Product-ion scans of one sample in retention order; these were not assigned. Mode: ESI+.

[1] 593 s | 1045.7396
strong (>30%): 195.036
medium (5-30%): 1045.733
weak (<5%): 116.968 597.481 599.498

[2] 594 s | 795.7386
strong (>30%): 494.428 495.432 496.440 497.446 498.449 520.444 521.448 522.454 523.462 524.464 548.473 549.478 550.481 576.506 577.508 578.513 606.542
medium (5-30%): 493.423 519.439 547.471 551.491 552.497 575.503 579.523 580.531 604.538 605.538 778.686
weak (<5%): 264.241 265.248 266.253 793.150

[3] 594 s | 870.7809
strong (>30%): 571.470 572.474 573.482 574.490 575.495 599.498 601.516 853.720
medium (5-30%): 184.074 570.461 596.472 597.483 598.491 600.504 602.520 603.523 835.709 867.954
weak (<5%): 261.221 263.235 337.274 339.287 569.454 577.507

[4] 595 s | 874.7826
strong (>30%): 184.074 689.642
medium (5-30%): 100.114 185.078 186.078
weak (<5%): 871.911

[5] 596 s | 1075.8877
strong (>30%): 1057.913
medium (5-30%): 264.270 613.610 630.618 631.621
weak (<5%): 612.607

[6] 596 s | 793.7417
strong (>30%): 493.425 494.429 495.441 496.444 519.440 520.444 521.456 522.459 547.472 548.475 550.490 575.503 576.506 578.522
medium (5-30%): 492.413 524.475 549.487 577.518 603.534 604.537 776.683
weak (<5%): 263.237 491.410 523.469 791.164

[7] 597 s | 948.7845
strong (>30%): 948.785
medium (5-30%): 491.373 493.387 503.410 601.514 603.533 803.696
weak (<5%): 265.252 339.287 381.302 449.361 465.393 504.415 505.425 507.370 509.382 533.420 549.414 600.514 602.525 617.507 619.520 631.569 677.552 679.571 761.658 763.660 771.613 785.659 790.652 791.660 792.667 802.696 848.705 900.740 913.823

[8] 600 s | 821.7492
strong (>30%): 521.447 522.455 523.461 524.467 547.464 548.470 549.477 550.481 574.491 575.495 576.498 577.508 578.511 604.529 804.706
medium (5-30%): 519.444 520.444 525.477 526.478 545.461 546.459 551.494 552.499 573.489 602.523 603.526 605.542 606.542 786.696
weak (<5%): 263.236 264.242 579.529 580.530 819.085

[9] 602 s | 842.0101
strong (>30%): 184.073 507.441 561.481
medium (5-30%): 124.999 337.273 509.446 519.464 521.449 533.461 535.482 544.543 545.457 547.466 549.496 575.499 601.546 824.706 842.007
weak (<5%): 219.215 263.242 573.488 575.526

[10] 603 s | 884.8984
strong (>30%): 184.074 585.481 586.493 587.496 599.495 601.511 867.735
medium (5-30%): 523.479 562.506 588.503 589.496 589.525 591.522 597.483 598.476 598.497 600.489 600.508 602.520 603.542 613.512 849.711 867.777
weak (<5%): 337.268 584.453 599.529

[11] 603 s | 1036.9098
strong (>30%): 1018.896 1036.910
medium (5-30%): 195.036 264.269 600.604 618.618 842.655 977.702
weak (<5%): 842.681

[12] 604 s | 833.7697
strong (>30%): 535.472 536.476 548.475 561.487 562.491 573.486 574.491 588.506
medium (5-30%): 533.457 534.460 547.472 550.490 559.472 560.477 564.506 575.502 576.507 587.502 590.520 601.518 602.520 816.711
weak (<5%): 263.237 546.459 549.490 578.522 798.705 831.068

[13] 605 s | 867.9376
strong (>30%): 184.077 536.471 536.510 548.475 559.480 562.498 574.490 575.507 577.508 579.530 587.498 588.510 593.520 594.521 601.515 662.614 808.593 850.737
medium (5-30%): 211.206 313.277 339.277 534.456 534.506 535.477 550.481 552.531 560.493 561.492 564.815 567.514 576.504 578.525 606.554 684.585 807.594 850.776

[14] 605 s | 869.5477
strong (>30%): 184.073 572.480 573.489 601.522 602.523 852.714
medium (5-30%): 185.080 263.223 496.436 523.464 523.484 524.460 524.490 564.800 569.458 570.441 571.446 571.470 574.477 574.505 575.504 575.518 576.498 577.518 587.471 596.464 597.486 598.499 599.481 599.503 600.511 604.536 623.511 624.511 624.530 853.733

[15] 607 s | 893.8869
strong (>30%): 88.077 576.502 577.509 593.521 605.529 606.548 620.530 858.720 876.745 876.791 879.748
medium (5-30%): 89.082 340.289 549.472 549.507 576.361 578.505 578.518 578.547 594.511 594.546 599.506 600.506 601.503 604.532 605.557 619.520 619.532 621.500 811.602 825.704 827.712 828.669 828.705 858.743 876.858

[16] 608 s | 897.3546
strong (>30%): 597.487 599.500 600.505 601.518 880.743
medium (5-30%): 598.491 602.522 879.741
weak (<5%): 261.222 263.238 337.274 861.727 862.735

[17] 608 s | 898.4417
strong (>30%): 598.491 599.500 600.505 601.511 602.521 881.749
medium (5-30%): 597.487 603.526 863.740 880.745
weak (<5%): 261.222 263.237

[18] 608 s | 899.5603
strong (>30%): 599.498 600.504 601.511 602.516 882.754
medium (5-30%): 598.488 603.525 604.528 864.739 881.748
weak (<5%): 263.235 597.485 896.898

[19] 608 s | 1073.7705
strong (>30%): 195.037 1073.768
weak (<5%): 116.968

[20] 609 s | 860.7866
strong (>30%): 561.482 562.491 563.494 573.482 574.491 575.496 587.498 588.507 589.511 601.510 843.729
medium (5-30%): 184.076 263.239 265.253 547.469 549.482 559.471 560.474 564.508 565.513 576.506 577.508 586.489 590.526 591.526 599.508 600.505 602.520 603.525 675.633 825.724
weak (<5%): 237.225 311.262 339.287 572.475 605.538

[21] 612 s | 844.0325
strong (>30%): 184.074
medium (5-30%): 166.062 549.484 573.501 577.513 603.559 659.612 808.675
weak (<5%): 60.084

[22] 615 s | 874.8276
strong (>30%): 574.491 575.497 576.505 577.508 600.506 601.510 602.522 603.525 857.748
medium (5-30%): 263.238 573.488 578.523 579.525 599.504 605.540 839.739 871.966
weak (<5%): 264.242 604.538 689.643

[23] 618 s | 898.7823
strong (>30%): 599.498 601.514 881.752 898.777
medium (5-30%): 261.222 263.237 265.253 337.274 339.290 602.553 602.919 603.528 863.746 895.902
weak (<5%): 245.227 319.263 525.465 575.502 597.486 601.106 603.125 603.319 617.512

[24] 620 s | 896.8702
strong (>30%): 551.504 599.503 623.504 879.743
medium (5-30%): 184.073 311.239 575.506 597.490 601.521
weak (<5%): 293.229 313.274

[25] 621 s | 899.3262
strong (>30%): 599.502 600.507 601.516 602.522
medium (5-30%): 603.534 604.538 881.759 882.761
weak (<5%): 263.238 339.290

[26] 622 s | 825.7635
strong (>30%): 551.494 552.496 825.762
medium (5-30%): 524.476 525.478 526.478 550.489 553.508 554.512 578.522 579.522 580.526
weak (<5%): 523.469 549.488 577.515 808.745

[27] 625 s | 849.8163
strong (>30%): 550.490 552.505 575.502 576.504 578.520
medium (5-30%): 549.487 551.502 577.517 603.534 604.537 832.745
weak (<5%): 847.047

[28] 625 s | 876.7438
strong (>30%): 575.502 576.504 577.508 578.520 579.523 602.521 603.524 605.540
medium (5-30%): 601.517 604.537 859.764 873.974
weak (<5%): 263.237 265.251 841.754

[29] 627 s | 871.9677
strong (>30%): 184.074
medium (5-30%): 185.073 573.503 574.483 576.500 600.497 600.528 813.689 868.876
weak (<5%): 124.998 602.525 687.600 687.626

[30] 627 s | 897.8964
strong (>30%): 184.073 599.506 600.504 712.644
medium (5-30%): 207.999 551.507 600.532 601.512 601.531 880.736 880.769

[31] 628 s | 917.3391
strong (>30%): 612.881 613.889 917.343
weak (<5%): 59.063 611.875 614.888

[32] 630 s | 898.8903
strong (>30%): 599.503 601.518
medium (5-30%): 577.518 603.534 881.755
weak (<5%): 184.074 625.516

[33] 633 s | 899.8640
strong (>30%): 599.503 600.507 601.517 602.521 603.533 882.760
medium (5-30%): 184.074 589.516 591.531 604.537 883.777
weak (<5%): 263.237 339.291 575.499 864.749

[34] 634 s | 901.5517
strong (>30%): 601.516 602.519 603.533 604.535 884.776
medium (5-30%): 599.502 600.506 866.764
weak (<5%): 263.238 265.254 339.290 606.550 898.907

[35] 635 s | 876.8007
strong (>30%): 577.514 603.530 876.794
medium (5-30%): 265.253 575.502 578.529 578.888 579.092 579.279 579.459 605.143 605.542 859.773 873.987
weak (<5%): 239.238 313.275 339.290 575.671 579.520 601.605

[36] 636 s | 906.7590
strong (>30%): 605.539 606.542 607.546
medium (5-30%): 603.529 604.534 889.798 906.748
weak (<5%): 601.515

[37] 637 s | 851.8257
strong (>30%): 551.504 552.507 577.519 578.521
weak (<5%): 550.491

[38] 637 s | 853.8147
strong (>30%): 553.509 578.522 579.525 580.529
medium (5-30%): 551.503 552.506 554.514 577.520

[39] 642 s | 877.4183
strong (>30%): 577.517 578.521 603.533 604.537
medium (5-30%): 575.503 576.507 579.533 580.537 860.777
weak (<5%): 265.253 605.549 606.553

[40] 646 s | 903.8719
strong (>30%): 601.517 602.519 603.529 604.533 605.550 606.549
medium (5-30%): 265.253 630.552 886.790 900.918
weak (<5%): 339.289 576.505 868.779

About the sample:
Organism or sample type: Mus musculus
Study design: Male mice of three strains (BKS, BL6, BTBR) with wild-type or db/+ or ob/+ genotypes were fed a control diet or a 54% lard high-fat diet for about 32 weeks. Lipidomics of sciatic nerve was used to find lipid changes linked to diet-induced peripheral neuropathy.
Time: 36 weeks of age
Treatment: high-fat diet (54% kcal lard)
Method: QTOF positive mode
Genotype: db/+ heterozygote
Material: sciatic nerve
Strain: BKS (C57BLKS/J)
Project: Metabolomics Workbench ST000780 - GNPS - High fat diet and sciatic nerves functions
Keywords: Metabolomics Workbench, ST000780, MS analysis
